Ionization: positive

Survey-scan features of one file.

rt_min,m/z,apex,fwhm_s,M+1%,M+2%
5.61,111.984,2.4e1,16,-,-
5.61,140.996,7.1e0,5,-,-
5.62,171.995,1.4e1,7,-,-
5.64,112.014,2.5e1,7,-,-
5.64,159.965,1.5e1,6,-,-
5.65,115.969,2.3e1,6,-,-
5.66,100.510,1.5e1,7,-,-
5.67,129.952,7.8e0,3,-,-
5.67,519.266,6.1e0,6,-,-
5.69,149.958,8.1e0,3,-,-
5.70,143.042,1.1e1,6,-,-
5.71,567.158,2.6e1,3,-,-
5.71,169.978,2.0e1,6,-,-
5.71,139.991,1.3e1,5,-,-
5.72,741.201,3.5e1,3,-,-
5.72,141.960,4.9e1,10,-,-
5.72,102.016,1.5e1,7,-,-
5.74,117.965,7.1e0,7,-,-
5.74,102.099,7.0e0,4,-,-
5.75,156.966,1.2e1,5,-,-
5.76,139.984,1.5e1,3,-,-
5.76,772.197,1.4e1,3,-,-
5.77,102.011,1.6e1,6,-,-
5.78,158.002,3.1e1,23,-,-
5.78,130.010,1.5e1,4,-,-
5.78,184.977,1.2e1,3,-,-
5.78,100.506,1.0e1,9,-,-
5.78,181.992,6.1e0,4,-,-
5.80,580.138,6.1e0,3,-,-
5.83,139.021,8.1e0,3,-,-
5.83,111.987,1.8e1,3,-,-
5.85,100.509,1.1e1,8,-,-
5.86,115.965,1.7e1,7,-,-
5.86,171.992,1.3e1,6,-,-
5.88,112.958,1.6e1,5,-,-
5.88,165.020,9.5e0,3,-,-
5.89,493.131,6.1e0,3,-,-
5.90,186.962,3.7e1,5,-,-
5.91,182.974,1.4e1,6,-,-
5.92,233.983,1.7e1,3,-,-
5.92,236.948,1.1e1,4,-,-
5.93,237.957,3.1e1,4,-,-
5.93,111.523,7.1e0,4,-,-
5.94,358.141,2.7e1,4,-,-
5.94,341.137,6.1e0,5,-,-
5.94,112.017,2.5e1,19,-,-
5.94,111.986,1.9e1,5,-,-
5.94,102.095,8.9e0,4,-,-
5.97,141.957,4.0e1,6,-,-
5.98,111.983,2.1e1,10,-,-
5.98,1279.008,1.1e1,6,-,-
5.98,143.959,1.0e1,8,-,-
5.98,102.089,7.1e0,4,-,-
5.98,890.830,6.1e0,4,-,-
6.00,113.017,6.1e0,6,-,-
6.00,171.996,1.5e1,4,-,-
6.02,102.012,1.3e1,8,-,-
6.02,112.514,8.1e0,4,-,-
6.04,158.002,3.3e1,12,-,-
6.05,130.008,2.1e1,14,-,-
6.05,145.927,1.4e1,4,-,-
6.05,110.018,2.5e1,12,-,-
6.06,186.957,4.4e1,24,-,-
6.06,1461.579,2.5e1,4,-,-
6.06,631.158,1.0e1,4,-,-
6.06,102.090,9.1e0,5,-,-
6.07,186.954,3.1e1,4,-,-
6.07,353.093,8.1e0,5,-,-
6.08,775.198,1.1e1,5,-,-
6.08,143.032,7.6e0,9,-,-
6.10,111.987,1.8e1,3,-,-
6.11,182.982,1.6e1,4,-,-
6.12,142.970,7.1e0,4,-,-
6.13,171.150,6.1e0,10,-,-
6.14,111.984,2.0e1,4,-,-
6.14,211.131,1.0e1,3,-,-
6.15,149.953,7.1e0,7,-,-
6.16,171.996,1.9e1,4,-,-
6.16,137.974,8.1e0,4,-,-
6.16,139.989,1.5e1,5,-,-
6.16,114.971,1.2e1,4,-,-
6.17,141.963,4.4e1,5,-,-
6.17,102.094,1.1e1,4,-,-
6.22,112.015,2.3e1,5,-,-
6.22,169.979,2.0e1,9,-,-
6.26,100.508,1.4e1,5,-,-
6.26,111.519,1.1e1,5,-,-
6.26,115.075,1.0e1,4,-,-
6.27,149.950,7.1e0,5,-,-
6.27,643.177,6.1e0,4,-,-
6.28,140.992,7.6e0,4,-,-
6.31,258.894,9.7e0,7,-,-
6.32,430.133,3.7e1,4,-,-
6.32,143.958,1.1e1,9,-,-
6.33,117.928,8.1e0,4,-,-
6.34,171.994,1.5e1,8,-,-
6.35,158.005,3.3e1,7,-,-
6.36,139.984,1.7e1,4,-,-
6.36,155.972,6.1e0,4,-,-
6.38,159.968,1.7e1,4,-,-
